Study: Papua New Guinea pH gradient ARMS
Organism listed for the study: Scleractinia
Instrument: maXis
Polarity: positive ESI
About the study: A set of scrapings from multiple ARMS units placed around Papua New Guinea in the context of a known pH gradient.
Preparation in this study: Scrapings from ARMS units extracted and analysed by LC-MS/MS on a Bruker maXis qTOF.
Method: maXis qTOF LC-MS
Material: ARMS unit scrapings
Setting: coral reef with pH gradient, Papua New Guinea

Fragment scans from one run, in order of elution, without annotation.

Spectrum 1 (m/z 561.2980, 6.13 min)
561.3033; 999
104.1077; 147
157.0541; 100
216.0820; 92
173.0762; 86
290.1308; 84
461.1447; 84
399.2565; 76
455.1370; 74
527.1952; 71
142.9357; 70
450.2673; 70
266.0547; 68
447.2781; 68
288.9151; 67
244.9207; 66
334.8822; 66
205.0196; 64
392.2094; 64
457.1815; 64
528.2327; 64
184.0773; 63
226.9400; 62
234.1316; 60
440.2683; 60
212.0810; 59
525.3319; 59
405.2518; 58

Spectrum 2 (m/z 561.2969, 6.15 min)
561.3032; 999
104.1068; 795
289.1531; 671
309.1210; 347
175.1445; 342
545.1978; 328
299.2805; 319
293.1391; 300
447.2451; 295
133.0943; 285
185.0428; 285
467.2112; 281
198.9473; 271
179.1055; 262
323.1793; 262
479.1074; 257
147.1156; 252
314.9886; 252
501.3366; 252
104.9774; 243
161.0197; 243
105.1100; 233
459.1929; 233
489.1703; 233
521.2716; 233
200.9454; 228
371.0308; 228
192.0962; 224

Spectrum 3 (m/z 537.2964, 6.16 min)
537.3030; 999
104.1079; 228
269.2082; 171
454.2167; 151
184.0754; 146
252.1466; 146
268.3030; 146
361.2591; 144
534.3895; 136
184.0965; 134
185.0428; 134
535.3285; 134
105.1069; 131
341.0182; 126
247.0185; 117
310.1506; 114
127.0392; 112
287.1355; 112
293.1663; 112
127.0706; 109
325.2757; 109
421.0117; 109
474.8391; 109
534.4954; 109
189.1342; 107
321.2502; 107
183.1526; 104
272.0256; 104

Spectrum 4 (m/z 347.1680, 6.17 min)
289.1533; 999
307.1653; 157
233.0878; 154
290.1530; 104
251.1051; 83
303.0798; 77
345.1998; 68
175.1089; 60
97.1012; 54
231.9263; 54
311.0625; 54
330.1756; 54
331.2703; 54
157.0568; 52
262.9220; 52
272.0781; 51
95.0918; 50
193.1624; 50
289.3521; 50
163.0692; 47
328.2762; 47
228.0540; 46
251.0543; 46
303.2773; 46
183.0314; 45
131.0018; 45
234.0832; 45
137.1310; 44

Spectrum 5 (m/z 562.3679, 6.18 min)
562.3735; 999
104.1078; 756
132.0997; 350
502.2898; 240
451.2686; 227
505.1441; 203
226.9370; 191
289.1511; 188
362.6519; 181
527.2128; 181
104.1266; 178
295.1661; 178
220.9429; 175
519.2689; 175
244.8739; 172
266.9904; 172
111.1122; 166
325.1496; 166
207.0993; 163
456.1309; 163
297.1217; 154
307.1711; 154
406.8197; 154
443.1291; 154
344.8913; 151
425.1989; 151
494.7934; 151
559.3175; 151

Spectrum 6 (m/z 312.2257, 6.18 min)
98.9849; 999
272.0744; 113
254.1062; 110
133.0987; 108
99.9873; 106
107.0848; 102
199.1464; 100
216.8872; 99
296.1825; 93
136.9327; 89
256.9213; 89
216.9780; 86
293.1995; 86
116.9969; 82
284.8800; 82
272.9154; 76
279.1449; 76
158.9628; 74
201.0890; 45
231.0690; 45
148.9144; 32

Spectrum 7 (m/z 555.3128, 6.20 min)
289.1529; 999
233.0904; 195
290.1575; 139
251.0947; 103
177.0276; 67
307.1596; 63
553.4046; 55
291.1943; 55
168.0770; 51
104.1044; 49
280.0471; 45
288.1514; 43
285.0718; 43
457.2799; 42
535.2224; 40
288.1987; 39
373.2267; 39
427.2169; 39
175.1457; 39
233.1371; 39
269.8667; 39
184.0694; 38
350.8867; 38
395.2229; 36
413.2602; 36
435.1681; 36
291.1568; 35
487.1826; 35

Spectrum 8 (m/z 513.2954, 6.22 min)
513.3015; 999
453.3176; 110
214.9135; 105
157.0267; 98
257.1930; 98
104.1084; 96
351.2575; 96
184.0775; 88
233.1522; 88
397.8740; 88
377.0891; 87
445.1427; 87
367.0963; 85
384.0737; 85
232.1717; 82
250.1719; 81
457.2655; 81
99.0463; 73
249.1625; 73
342.2983; 70
456.2248; 70
185.0400; 67
419.2654; 67
347.1053; 65
511.3271; 65
216.1464; 64
212.0116; 62
391.1973; 62

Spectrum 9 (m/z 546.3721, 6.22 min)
546.3776; 999
441.2970; 136
442.3049; 80
236.1537; 78
231.0631; 53
283.2098; 51
224.9119; 50
345.1910; 45
398.2433; 45
239.0603; 44
478.3362; 41
289.1487; 40
303.2840; 40
184.0730; 38
485.2514; 38
107.0880; 37
362.2771; 36
388.2231; 35
486.2954; 35
163.0742; 34
258.1003; 34
276.1869; 34
544.3604; 34
322.8428; 33
386.1906; 33
490.3370; 31
304.1997; 29
485.1812; 29

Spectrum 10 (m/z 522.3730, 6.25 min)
522.3791; 999
184.0733; 218
236.1469; 126
520.2710; 115
238.1535; 91
203.1781; 80
341.2239; 74
320.1381; 73
417.2911; 73
307.1644; 70
312.9575; 70
161.1313; 69
433.2686; 68
204.8887; 66
100.1108; 64
315.2994; 63
123.0380; 61
247.2437; 60
487.2440; 60
332.2146; 59
421.2076; 57
459.3377; 56
164.1026; 54
329.2865; 54
439.2420; 54
360.9035; 53
240.1078; 52
360.2686; 52

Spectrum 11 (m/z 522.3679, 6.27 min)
184.0717; 999
236.1506; 252
237.1658; 140
272.1407; 136
219.0502; 130
436.3110; 130
259.9937; 125
158.9657; 121
289.1525; 121
137.0588; 119
223.0864; 116
238.1507; 116
405.1725; 116
228.1323; 114
293.2483; 114
430.1306; 105
126.0051; 103
220.9217; 103
291.1153; 103
320.2670; 103
411.1595; 103
505.3734; 101
308.1597; 99
387.1304; 99
485.3354; 99
504.3985; 99
520.2715; 99
185.0782; 97

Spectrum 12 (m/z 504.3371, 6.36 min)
445.2721; 999
104.1078; 337
446.2709; 225
308.8695; 190
145.0783; 179
338.9124; 176
149.1310; 173
194.9991; 173
298.8954; 161
419.3153; 161
465.3381; 155
214.9198; 150
463.2497; 150
284.9379; 147
447.2583; 141
307.1929; 135
361.1310; 135
443.2687; 135
135.0047; 132
146.9807; 132
321.2649; 132
168.0784; 127
446.3012; 127
339.2935; 121
176.9893; 118
318.2470; 118
413.2124; 118
489.3690; 118

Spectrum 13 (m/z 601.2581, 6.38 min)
601.2640; 999
418.2274; 31
260.1465; 29
285.1122; 28
321.2324; 28
515.2142; 28
435.2679; 28
321.2038; 28
538.1872; 27
270.9861; 26
507.3480; 26
158.9631; 25
163.1093; 23
246.1373; 23
353.1795; 23
599.3652; 23
272.9751; 23
599.2357; 23
431.2041; 22
375.2514; 22
273.1691; 21
335.2433; 21
452.7418; 21
532.2436; 21
261.0022; 20
262.9284; 20
380.8513; 20
276.9583; 20

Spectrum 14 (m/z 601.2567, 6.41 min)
601.2647; 999
418.2263; 69
179.9691; 67
327.1874; 65
597.4991; 64
513.2408; 61
392.1499; 58
185.1291; 57
426.2540; 56
563.2566; 55
529.2255; 53
357.1432; 52
200.9478; 51
223.1422; 51
270.9782; 51
507.3379; 50
343.0329; 49
533.0136; 49
568.7857; 49
208.9938; 48
468.0321; 47
221.1459; 46
196.2389; 45
489.2176; 45
315.2776; 43
343.2151; 43
532.3338; 43
397.2227; 42

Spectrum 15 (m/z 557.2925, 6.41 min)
313.2712; 999
239.2339; 437
314.2753; 382
301.1751; 321
240.2355; 310
357.1472; 293
555.3716; 277
95.0935; 208
437.2113; 208
222.2275; 194
389.2075; 191
111.0596; 172
136.9978; 172
475.1720; 172
554.3262; 169
274.1430; 163
113.1309; 158
139.1094; 155
451.0781; 152
109.1005; 149
360.0866; 149
467.2101; 149
317.2206; 144
266.9187; 141
318.1820; 141
328.8707; 141
363.2356; 141
137.1400; 138

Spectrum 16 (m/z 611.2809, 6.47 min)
611.2863; 999
538.2581; 187
226.9527; 170
567.3019; 164
200.9477; 160
539.2453; 157
537.2514; 127
149.0582; 107
495.2777; 106
545.1825; 101
111.0433; 96
609.4369; 96
328.2840; 94
565.3047; 92
237.1171; 91
540.2632; 89
549.2935; 89
254.1261; 87
413.2652; 87
544.8805; 87
550.2623; 87
438.8719; 86
447.2206; 84
591.1844; 84
570.3222; 81
577.2585; 81
279.9078; 79
566.2752; 79

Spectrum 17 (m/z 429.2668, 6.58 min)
290.1794; 999
272.1217; 591
198.9335; 486
319.8609; 478
130.0697; 422
179.0737; 408
397.2501; 408
273.2582; 394
190.0442; 387
226.9556; 387
213.1088; 366
363.1875; 359
185.1405; 345
281.0542; 345
215.0860; 338
161.0426; 331
283.0898; 331
133.0233; 324
165.0885; 324
227.1385; 324
277.1574; 324
308.0410; 289
158.9670; 281
371.1884; 281
293.1701; 267
325.1971; 260
107.9674; 253
299.9526; 246

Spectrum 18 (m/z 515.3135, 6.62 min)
515.3199; 999
295.1115; 52
437.3999; 52
381.1732; 51
440.2808; 51
459.2820; 49
333.1617; 46
349.1958; 44
371.2296; 44
479.3768; 44
353.2575; 43
360.7897; 43
451.1461; 43
483.3546; 43
343.8867; 41
443.0161; 41
260.0766; 41
179.0626; 40
295.1628; 40
361.1981; 40
366.2157; 40
256.9121; 39
104.1043; 38
107.9671; 38
450.8925; 38
125.0438; 37
363.1828; 37
481.3178; 37

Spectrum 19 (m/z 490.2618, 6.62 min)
490.2682; 999
488.2552; 489
407.2348; 155
406.2309; 144
437.2538; 125
452.2816; 112
239.2374; 108
288.9263; 106
159.0783; 93
355.2429; 93
281.1035; 90
240.0753; 89
319.1592; 86
487.3606; 86
348.8835; 83
183.0554; 80
383.6602; 80
282.1155; 76
361.2208; 76
408.1255; 76
319.2162; 74
438.2606; 74
222.1505; 73
398.2669; 73
488.3860; 71
346.8864; 70
208.9480; 69
219.1705; 69

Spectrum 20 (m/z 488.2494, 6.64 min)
488.2549; 999
473.2264; 253
406.2326; 195
236.1424; 143
452.2736; 121
419.1739; 106
357.9865; 100
437.9703; 98
420.1808; 97
401.1697; 96
268.0940; 92
311.0130; 85
258.1865; 80
438.2592; 76
380.1908; 74
411.2797; 74
135.1153; 70
323.1610; 70
241.0700; 69
437.2481; 69
474.2238; 69
320.1627; 68
328.1099; 68
437.2012; 68
419.6769; 66
383.1535; 65
407.2364; 65
254.0713; 64

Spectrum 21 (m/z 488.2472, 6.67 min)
488.2530; 999
365.1446; 562
419.1782; 521
437.1949; 498
438.1951; 478
383.1499; 469
401.1678; 376
402.1807; 235
236.1427; 229
406.2316; 194
378.1948; 191
107.9691; 188
205.0338; 185
361.2471; 185
313.2174; 180
335.2245; 174
384.1748; 162
227.1048; 156
403.1670; 156
357.1471; 153
419.0328; 153
289.0807; 151
336.0230; 151
90.9802; 148
194.1563; 145
167.1040; 142
220.9359; 142
292.2295; 142

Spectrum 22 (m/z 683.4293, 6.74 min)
683.4355; 999
314.1234; 127
523.3223; 122
285.9257; 110
474.9599; 108
537.1574; 108
412.2045; 105
249.2566; 101
311.9333; 98
355.1529; 98
345.2241; 95
403.1192; 91
480.8639; 89
432.2043; 88
529.0654; 84
550.3884; 79
316.1761; 78
560.0251; 78
374.2306; 76
551.3273; 76
255.9337; 74
309.1101; 74
621.2524; 71
315.1443; 69
333.2054; 69
541.1779; 69
546.2454; 69
547.0877; 69

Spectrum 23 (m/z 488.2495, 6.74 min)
488.2525; 999
452.2742; 270
383.1516; 217
437.2543; 190
406.2306; 162
241.0675; 135
454.2886; 126
308.1136; 125
422.2342; 114
401.1692; 106
419.3019; 98
236.1489; 92
351.1175; 87
407.2442; 84
323.2827; 79
380.2025; 77
397.1596; 76
309.1158; 75
311.1572; 75
146.0985; 73
215.1410; 73
366.1559; 72
294.1082; 71
328.1280; 71
453.2928; 71
486.3961; 69
242.0711; 68
405.1958; 68

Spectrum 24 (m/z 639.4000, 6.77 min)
639.4045; 999
549.3520; 146
221.1638; 103
309.1099; 91
267.1042; 86
137.0631; 83
390.2645; 83
341.1462; 81
123.0798; 80
293.1351; 80
549.4026; 75
341.2639; 74
313.0835; 73
266.1098; 71
377.2201; 71
636.4787; 71
221.2082; 70
277.1930; 70
179.0998; 66
438.1951; 66
225.1237; 64
310.1134; 64
442.1325; 64
564.3851; 64
340.6979; 63
419.0857; 63
534.2321; 63
226.1581; 61

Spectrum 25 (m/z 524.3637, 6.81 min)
184.0704; 999
104.1090; 454
524.3690; 301
173.0763; 193
341.3057; 190
483.1494; 187
254.9415; 184
371.1571; 184
177.0922; 175
185.0806; 175
505.4130; 156
157.0991; 150
290.1815; 147
301.1735; 147
481.2833; 144
279.1451; 141
506.3575; 141
209.1352; 138
521.2895; 138
254.8938; 135
299.2218; 135
334.2345; 135
409.2524; 135
372.1624; 126
518.3537; 126
184.1909; 123
290.9350; 123
461.2163; 123

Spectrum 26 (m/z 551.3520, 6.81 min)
551.3551; 999
184.0714; 136
367.2031; 84
235.0860; 79
515.1958; 79
193.0849; 78
211.0217; 78
368.3596; 77
180.0602; 74
188.0272; 73
264.2531; 70
349.1180; 70
468.1578; 70
414.0737; 67
262.9251; 65
509.2637; 65
287.1623; 64
533.4189; 64
549.8007; 64
485.3392; 63
370.8884; 60
200.9481; 58
389.2278; 58
463.2145; 58
351.2110; 57
317.1609; 55
298.9086; 54
425.2158; 54

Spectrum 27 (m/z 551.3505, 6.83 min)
551.3555; 999
184.0726; 265
219.0614; 107
530.2786; 105
355.2576; 103
262.9279; 94
124.9970; 91
338.1678; 87
491.3108; 86
309.1973; 84
482.1780; 82
239.0569; 79
292.8863; 79
244.9984; 78
513.3671; 78
264.1588; 76
392.8754; 76
439.1244; 76
445.2975; 76
364.2908; 74
467.1929; 74
509.2988; 74
548.2189; 71
355.2238; 70
532.3705; 70
275.9551; 68
185.0803; 66
449.3088; 66

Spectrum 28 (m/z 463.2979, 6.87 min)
403.2114; 999
142.9453; 958
243.1301; 888
283.2132; 888
403.2914; 874
195.1395; 832
109.0618; 819
263.1994; 819
277.1503; 819
179.1480; 805
249.1468; 791
357.1663; 791
173.0854; 777
256.9059; 749
277.1039; 749
199.0286; 722
337.1654; 694
295.0536; 680
334.1727; 680
263.1252; 666
301.1390; 666
278.9124; 652
312.2358; 652
128.9484; 638
177.0551; 638
194.9283; 638
461.1864; 638
417.3321; 610

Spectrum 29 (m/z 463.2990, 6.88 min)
463.3059; 999
330.9032; 120
370.8970; 118
434.1928; 109
243.1398; 101
251.1933; 97
262.8674; 97
232.0902; 94
280.0707; 92
335.1853; 92
158.9607; 82
371.1308; 82
402.1537; 80
432.2134; 78
177.9569; 75
313.9195; 71
269.0339; 69
193.0464; 67
371.3532; 67
262.9254; 63
357.1292; 63
461.7600; 63
337.1751; 61
375.2831; 52
187.0926; 50
461.2170; 50
323.9135; 44
301.1567; 40

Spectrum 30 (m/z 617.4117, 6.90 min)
109.1017; 999
147.0788; 353
119.0843; 231
191.1447; 183
282.1912; 172
175.1037; 163
225.1256; 160
155.1060; 155
159.0804; 153
215.1343; 150
199.1075; 149
209.1322; 146
127.1148; 144
349.1853; 144
145.1010; 142
129.9880; 127
233.1555; 127
111.0851; 124
183.1139; 122
217.1615; 122
107.0876; 121
401.2825; 121
135.0810; 119
213.1668; 116
227.1414; 113
221.1406; 108
113.0973; 107
153.0973; 107

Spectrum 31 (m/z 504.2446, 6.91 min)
504.2514; 999
489.3775; 212
135.1179; 181
398.2479; 181
445.7272; 175
334.8865; 164
451.2157; 164
489.4171; 164
185.0727; 155
389.8763; 155
433.1821; 152
269.8865; 149
135.0439; 146
107.9735; 144
119.0923; 141
177.1268; 141
445.3365; 141
137.1287; 138
232.0629; 138
280.1373; 135
485.3398; 132
325.6709; 129
385.1750; 129
398.1565; 126
446.2400; 126
365.2117; 123
383.1582; 123
444.2327; 118

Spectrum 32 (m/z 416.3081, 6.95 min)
416.3122; 999
150.1248; 134
397.2868; 132
132.9887; 130
219.0470; 130
96.0880; 125
164.9859; 125
247.1560; 121
174.0911; 119
134.9952; 114
146.9152; 114
174.9850; 112
361.2437; 108
387.2474; 108
311.2940; 106
370.0383; 104
287.1926; 99
236.1521; 97
401.3091; 95
174.0701; 93
335.1848; 93
344.2562; 91
220.9243; 88
289.2131; 88
228.0328; 84
263.9135; 84
411.2437; 84
189.0328; 71

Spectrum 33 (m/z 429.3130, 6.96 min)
311.2974; 999
226.9618; 690
324.3143; 612
133.0644; 521
158.9630; 478
224.1366; 464
330.8593; 450
299.1667; 415
311.1325; 408
237.1563; 387
269.1739; 373
249.9108; 359
295.1562; 330
332.1493; 309
331.2069; 302
285.1591; 295
294.9442; 295
397.2143; 295
187.1468; 281
240.2303; 274
292.8970; 274
387.1691; 274
364.2420; 267
386.2728; 267
385.2526; 260
261.1532; 239
343.1640; 239
297.1735; 232

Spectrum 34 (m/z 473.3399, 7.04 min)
473.3409; 999
471.3785; 151
211.1106; 148
289.1648; 148
335.1983; 148
430.8843; 148
290.1538; 143
246.9019; 141
429.2870; 136
297.0593; 127
189.1581; 117
204.0627; 117
248.1669; 110
379.1777; 105
199.1403; 103
275.1617; 93
371.1789; 93
220.9266; 91
292.8995; 88
369.1304; 86
312.9033; 84
437.3655; 84
469.9579; 72
233.1606; 67
303.1410; 65
277.1560; 60
235.1676; 53
439.1904; 48

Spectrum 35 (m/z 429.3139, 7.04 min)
429.3152; 999
311.3246; 82
209.0769; 78
93.0666; 76
179.1448; 75
391.2394; 75
386.1735; 72
370.2669; 69
105.0708; 67
245.0758; 67
217.0538; 66
156.9939; 64
158.9587; 54
326.1940; 53
320.1192; 50
310.8893; 49
427.3058; 49
427.3347; 48
366.2796; 46
173.0758; 42
389.3246; 42
320.8923; 40
226.9544; 39
343.1555; 37
422.4201; 37

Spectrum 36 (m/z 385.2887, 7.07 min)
385.2901; 999
281.1456; 219
341.1754; 142
149.1402; 133
242.9249; 127
282.1453; 127
323.1892; 118
331.1954; 118
215.1290; 114
137.1306; 112
273.0665; 112
283.1758; 107
107.9628; 105
241.0828; 101
129.0860; 95
282.3158; 84
188.9176; 82
329.1883; 82
150.0627; 54
268.8666; 43
218.0815; 41

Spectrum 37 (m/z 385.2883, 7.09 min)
385.2920; 999
272.1571; 126
279.0058; 114
264.1402; 107
133.0990; 95
317.2038; 88
151.0693; 86
287.1525; 84
324.3252; 82
221.1554; 78
172.8776; 76
242.9226; 72
189.0112; 65
380.3779; 65
213.1261; 59
325.3190; 57
320.1598; 55
263.1255; 34

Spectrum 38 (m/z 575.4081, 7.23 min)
575.4137; 999
161.1303; 113
225.1741; 107
479.8901; 105
257.1157; 101
286.0634; 95
433.2756; 92
145.0489; 90
302.9332; 89
194.1948; 84
321.1671; 84
263.1115; 83
308.1828; 83
228.0892; 80
363.2200; 78
464.3318; 78
339.2332; 77
311.2581; 75
200.9560; 74
303.2346; 71
380.3918; 66
428.8296; 66
339.1746; 62
427.2238; 62
529.2885; 62
353.1783; 60
291.2941; 57
287.3099; 56

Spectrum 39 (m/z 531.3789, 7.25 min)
326.8416; 999
495.3508; 921
317.1069; 868
161.1026; 842
470.2215; 802
392.8829; 763
307.2508; 749
243.9494; 736
293.1722; 736
329.1989; 710
454.8729; 697
345.6895; 684
90.9725; 671
497.0973; 671
353.2681; 657
331.2097; 644
96.0916; 618
236.1484; 618
528.2773; 618
289.2123; 605
334.8853; 605
346.9080; 605
461.2279; 579
200.9560; 552
529.3504; 552
420.2349; 513
507.0320; 500
411.1942; 487

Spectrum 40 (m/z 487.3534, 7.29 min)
487.3563; 999
429.3048; 102
249.9642; 97
323.1254; 88
347.1980; 86
149.1331; 83
95.0859; 81
485.2470; 81
137.0959; 80
298.2002; 80
274.1731; 76
322.2567; 75
447.1016; 75
367.2031; 73
203.1036; 72
333.1002; 72
237.1042; 70
378.2765; 70
200.9481; 69
305.1689; 69
390.2178; 69
329.2394; 67
297.1837; 64
421.1339; 64
217.9467; 62
199.1746; 61
292.0903; 61
287.1993; 59

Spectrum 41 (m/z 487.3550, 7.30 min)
367.1917; 999
277.0978; 362
243.0096; 340
105.0713; 308
448.1299; 308
460.2987; 308
357.1481; 297
418.2196; 297
350.8611; 286
439.1843; 281
351.1967; 276
240.8952; 270
301.1499; 265
361.1953; 265
217.0959; 254
368.1935; 249
438.2793; 249
419.3152; 243
422.8028; 243
357.3099; 238
386.8370; 238
148.9391; 211
485.2874; 211
191.1377; 205
370.1960; 200
365.1549; 194
163.1508; 189
413.3175; 189

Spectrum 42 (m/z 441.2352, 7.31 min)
171.0040; 999
297.1740; 874
336.8929; 874
410.2643; 860
173.0793; 846
109.1035; 833
395.2136; 805
197.0545; 777
346.2389; 777
220.9307; 749
191.1075; 708
136.0031; 680
236.0761; 638
427.3245; 624
351.2120; 611
135.1157; 597
214.1676; 597
335.2693; 597
418.2794; 583
150.1243; 569
183.1043; 569
381.1703; 569
411.2888; 541
413.2325; 541
380.2422; 527
320.2027; 500
364.8659; 458
385.2025; 416

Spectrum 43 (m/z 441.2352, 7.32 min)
395.1989; 999
319.1985; 900
231.0177; 839
315.1155; 839
158.9253; 777
239.1342; 777
317.1431; 752
90.9784; 728
167.1479; 728
323.1397; 703
211.1402; 691
211.0216; 654
410.2429; 604
197.0513; 579
357.8737; 567
238.9557; 542
220.9273; 518
441.2295; 518
207.0823; 481
297.2318; 456
422.2987; 444
217.7499; 382
325.2144; 370
288.2526; 345
317.2459; 321
290.7041; 259

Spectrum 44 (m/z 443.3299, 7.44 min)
443.3344; 999
141.0059; 175
357.2762; 130
168.9387; 128
229.1888; 128
129.9903; 126
303.1322; 121
339.2129; 116
290.9730; 109
336.1117; 107
223.0687; 105
234.1171; 105
333.2717; 105
323.1977; 98
427.3123; 98
95.0861; 88
441.2938; 84
378.2812; 79
441.3810; 75
317.8708; 49
355.2964; 42

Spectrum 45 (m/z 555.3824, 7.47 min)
555.3854; 999
365.1814; 284
347.2077; 241
348.1894; 233
270.1024; 225
408.3395; 217
251.0829; 209
462.2476; 209
349.2100; 201
216.9229; 194
493.1844; 194
147.1133; 190
409.1765; 190
329.7529; 178
307.2171; 174
309.1387; 154
417.4791; 146
327.9808; 142
400.3716; 142
438.2962; 138
475.2472; 138
519.3291; 138
521.0358; 138
402.0180; 130
333.8422; 126
547.7501; 126
427.2091; 99
331.8850; 63

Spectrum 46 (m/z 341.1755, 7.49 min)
341.1790; 999
110.9741; 532
153.0199; 398
145.0155; 391
105.0018; 356
223.0634; 311
241.0815; 301
205.0480; 256
235.0673; 232
282.2849; 232
131.0113; 225
141.0858; 225
209.1435; 221
165.1314; 218
197.0455; 218
224.0748; 218
249.1151; 218
251.0948; 218
285.2226; 218
207.1290; 214
198.0553; 211
105.0697; 207
172.0069; 207
203.0324; 207
281.1301; 207
111.9844; 204
273.1751; 204
159.0280; 200

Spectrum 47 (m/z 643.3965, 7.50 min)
341.1779; 999
342.1854; 226
359.1905; 105
359.9130; 92
347.2050; 91
330.9131; 85
326.1946; 83
465.1348; 77
577.3616; 77
323.1939; 75
226.9519; 72
325.1945; 71
341.2491; 68
343.1749; 68
363.1737; 68
385.2365; 68
356.2975; 67
261.1335; 65
348.1950; 65
509.1462; 64
566.0978; 64
200.9478; 61
424.3333; 61
329.1671; 60
339.1458; 59
385.2052; 59
599.1740; 59
415.3174; 57

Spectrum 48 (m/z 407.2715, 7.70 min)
295.1483; 999
345.1925; 468
191.1850; 455
159.1161; 406
391.1635; 399
151.1432; 392
169.1021; 392
146.1161; 386
149.0220; 386
145.1031; 379
281.1792; 379
203.0676; 365
271.2361; 358
120.0873; 351
296.1584; 351
339.1366; 338
230.1967; 331
273.1865; 331
268.9694; 310
405.2177; 310
144.9277; 303
169.0425; 303
215.1712; 303
129.0710; 296
131.0889; 289
293.1708; 289
341.1738; 289
282.1703; 282

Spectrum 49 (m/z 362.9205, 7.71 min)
277.1973; 999
360.2700; 891
158.9639; 864
211.0717; 850
214.1128; 824
226.1772; 783
317.1658; 783
329.2119; 756
238.2246; 702
209.0555; 688
163.1461; 675
335.2227; 648
251.0457; 608
361.1091; 594
265.1608; 567
281.2451; 567
361.2108; 554
226.9531; 540
292.2310; 540
311.2005; 540
295.2018; 526
313.2120; 526
361.1772; 513
325.1620; 500
331.2336; 486
361.2427; 405
149.1289; 297
333.0690; 229

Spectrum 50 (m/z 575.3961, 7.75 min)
299.1919; 999
373.2086; 155
238.2327; 129
121.1027; 113
139.1069; 109
300.2039; 107
573.3866; 101
175.1452; 99
297.1864; 97
535.3358; 91
575.4017; 91
348.2102; 89
399.3750; 87
487.2249; 87
377.2658; 85
573.1315; 85
225.0935; 83
271.0933; 83
173.1282; 81
237.2323; 77
335.2458; 77
427.2402; 77
311.2545; 75
319.1515; 75
529.2565; 75
299.3036; 73
536.4415; 73
349.3476; 72

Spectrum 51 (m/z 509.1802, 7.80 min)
373.2087; 999
374.2063; 284
289.1546; 192
433.3500; 187
335.2348; 176
375.2081; 160
405.3390; 147
367.1823; 145
439.1696; 145
301.0448; 142
506.3469; 137
352.8192; 134
226.9548; 126
385.2090; 124
298.2405; 118
197.0479; 113
353.1557; 113
507.3595; 113
451.3268; 105
401.2662; 100
466.2935; 100
421.2103; 92
367.2477; 89
211.0875; 84
323.0672; 84
501.7982; 84
196.0518; 82
419.2194; 79
